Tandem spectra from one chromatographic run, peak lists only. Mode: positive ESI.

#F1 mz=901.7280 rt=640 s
质荷比;相对强度
263.237;23
265.252;23
599.503;43
600.508;82
601.520;633
602.524;1000
603.534;408
604.538;599
605.553;21
866.765;27
884.778;209
898.953;27
901.725;28

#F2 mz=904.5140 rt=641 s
质荷比;相对强度
263.236;21
265.253;21
601.519;277
602.522;590
603.533;554
604.538;1000
605.546;436
606.553;521
607.558;106
630.553;38
886.790;102
887.797;34

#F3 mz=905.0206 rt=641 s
质荷比;相对强度
575.502;42
577.512;45
601.518;264
602.522;696
603.527;918
604.536;953
605.541;1000
606.553;621
607.555;618
630.553;62
631.558;98
869.786;54
887.797;293
901.956;66

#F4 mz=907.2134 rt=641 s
质荷比;相对强度
577.513;54
601.517;77
602.521;309
603.528;561
604.533;801
605.539;1000
606.547;937
607.551;878
608.562;380
609.562;251
631.559;57
632.563;52
889.802;130
904.827;47

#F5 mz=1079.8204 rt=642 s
质荷比;相对强度
116.969;79
195.036;1000
631.570;112
1079.821;593

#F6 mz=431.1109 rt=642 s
质荷比;相对强度
116.968;239
134.979;31
152.989;22
195.036;752
237.083;1000
431.115;45

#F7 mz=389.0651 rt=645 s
质荷比;相对强度
116.968;366
134.978;46
152.989;27
195.036;1000
371.054;159
389.065;49

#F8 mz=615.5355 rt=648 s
质荷比;相对强度
67.057;8
263.236;22
264.268;28
281.012;23
564.339;49
580.533;82
615.532;1000

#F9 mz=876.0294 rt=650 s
质荷比;相对强度
263.237;32
265.252;22
574.490;22
575.503;492
576.507;961
577.519;458
578.522;820
601.519;447
602.522;1000
603.534;53
604.537;106
840.753;22
858.762;186
873.003;25

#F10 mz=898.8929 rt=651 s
质荷比;相对强度
263.236;27
577.518;43
599.503;626
600.508;36
601.518;1000
603.531;40
863.751;31
881.760;335

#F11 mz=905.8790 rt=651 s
质荷比;相对强度
575.503;110
576.506;173
577.518;60
578.522;96
603.533;697
604.537;1000
605.548;756
606.552;824
607.566;281
608.567;361
631.565;136
632.569;269
888.810;120
902.964;53

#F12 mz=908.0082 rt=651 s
质荷比;相对强度
577.513;93
578.519;101
603.534;110
604.538;422
605.543;841
606.549;1000
607.557;831
608.561;759
609.572;194
610.575;160
632.569;53
633.573;105
634.577;120
890.815;62

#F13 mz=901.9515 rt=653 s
质荷比;相对强度
263.237;22
265.253;22
339.289;22
599.504;45
600.508;94
601.520;584
602.524;1000
603.535;375
604.538;651
866.769;34
884.780;255
898.946;32

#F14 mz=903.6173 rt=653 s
质荷比;相对强度
265.252;25
601.518;202
602.521;312
603.533;800
604.538;1000
605.548;187
606.552;182
623.498;20
630.553;20
885.792;29
886.794;78

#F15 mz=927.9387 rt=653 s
质荷比;相对强度
577.521;175
578.522;286
600.508;256
601.521;207
602.523;358
604.539;335
605.549;159
606.556;317
627.536;395
628.539;912
629.550;432
630.554;822
654.553;316
910.796;1000

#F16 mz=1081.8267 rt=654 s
质荷比;相对强度
195.036;844
575.504;97
599.502;388
601.519;309
603.538;95
627.530;82
629.549;195
631.570;78
655.566;71
657.587;418
659.599;885
923.819;94
939.836;120
1081.839;1000

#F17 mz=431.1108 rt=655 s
质荷比;相对强度
116.968;201
134.978;34
195.035;681
237.082;1000
431.111;56

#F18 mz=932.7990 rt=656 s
质荷比;相对强度
602.522;267
603.532;722
604.540;215
605.546;459
617.550;164
619.567;357
621.583;108
630.555;104
631.566;420
632.569;475
633.577;1000
634.584;270
635.590;335
915.837;139

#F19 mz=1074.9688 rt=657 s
质荷比;相对强度
521.458;80
523.471;78
547.474;71
549.490;74
573.488;68
575.508;101
577.521;74
801.698;248
829.724;57
880.746;163
935.803;102
997.796;66
1027.841;52
1074.965;1000

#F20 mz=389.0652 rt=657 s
质荷比;相对强度
116.968;353
134.978;53
152.989;26
195.036;1000
371.054;173
389.066;54

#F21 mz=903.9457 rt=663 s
质荷比;相对强度
265.252;22
601.519;131
602.523;275
603.534;596
604.537;1000
605.548;147
606.552;239
630.554;30
886.793;115
900.955;24

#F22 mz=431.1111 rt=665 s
质荷比;相对强度
116.968;222
134.978;45
195.036;801
237.083;1000
431.115;48

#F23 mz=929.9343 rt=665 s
质荷比;相对强度
599.502;64
600.507;121
601.519;330
602.523;586
603.536;160
604.537;248
627.531;65
628.539;150
629.552;478
630.555;1000
631.566;306
632.568;729
894.798;65
912.811;431

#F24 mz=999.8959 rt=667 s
质荷比;相对强度
59.064;58
195.034;48
196.038;7
575.503;6
577.526;7
601.515;6
603.533;18
627.532;6
905.744;9
939.739;26
941.769;7
981.771;5
983.757;12
999.907;1000

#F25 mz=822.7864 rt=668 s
质荷比;相对强度
521.456;50
522.460;28
523.472;497
524.475;49
525.477;43
548.475;49
549.487;1000
551.502;219
576.508;57
577.518;608
605.548;44
805.725;21

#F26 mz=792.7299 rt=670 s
质荷比;相对强度
263.237;52
491.406;84
493.424;492
494.430;35
495.441;862
519.441;895
521.457;188
547.472;537
549.488;86
575.503;1000
577.519;51
603.534;311
775.681;44
790.213;32

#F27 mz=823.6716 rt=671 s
质荷比;相对强度
521.459;49
522.459;37
523.471;246
524.475;525
526.483;30
549.487;531
550.491;1000
551.502;104
552.506;221
577.519;248
578.522;617
606.553;31
806.739;32
823.676;74

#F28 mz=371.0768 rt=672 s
质荷比;相对强度
116.968;520
134.980;54
152.991;30
159.013;48
184.856;72
192.896;52
195.036;1000
266.998;41
268.949;134
295.004;36
310.998;167
329.006;281
353.041;36
355.068;49

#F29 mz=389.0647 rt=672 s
质荷比;相对强度
116.968;338
134.978;47
152.988;24
195.036;1000
371.054;180
389.065;52

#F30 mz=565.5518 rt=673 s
质荷比;相对强度
57.076;18
71.088;16
71.101;13
85.102;14
195.038;34
197.226;6
239.244;6
268.952;9
309.318;14
310.993;7
329.008;17
371.050;122
372.182;10
565.552;1000

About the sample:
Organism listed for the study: Homo sapiens/Rattus norvegicus
Method: QTOF positive mode
Data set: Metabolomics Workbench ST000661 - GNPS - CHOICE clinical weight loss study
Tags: Metabolomics Workbench, ST000661, MS analysis
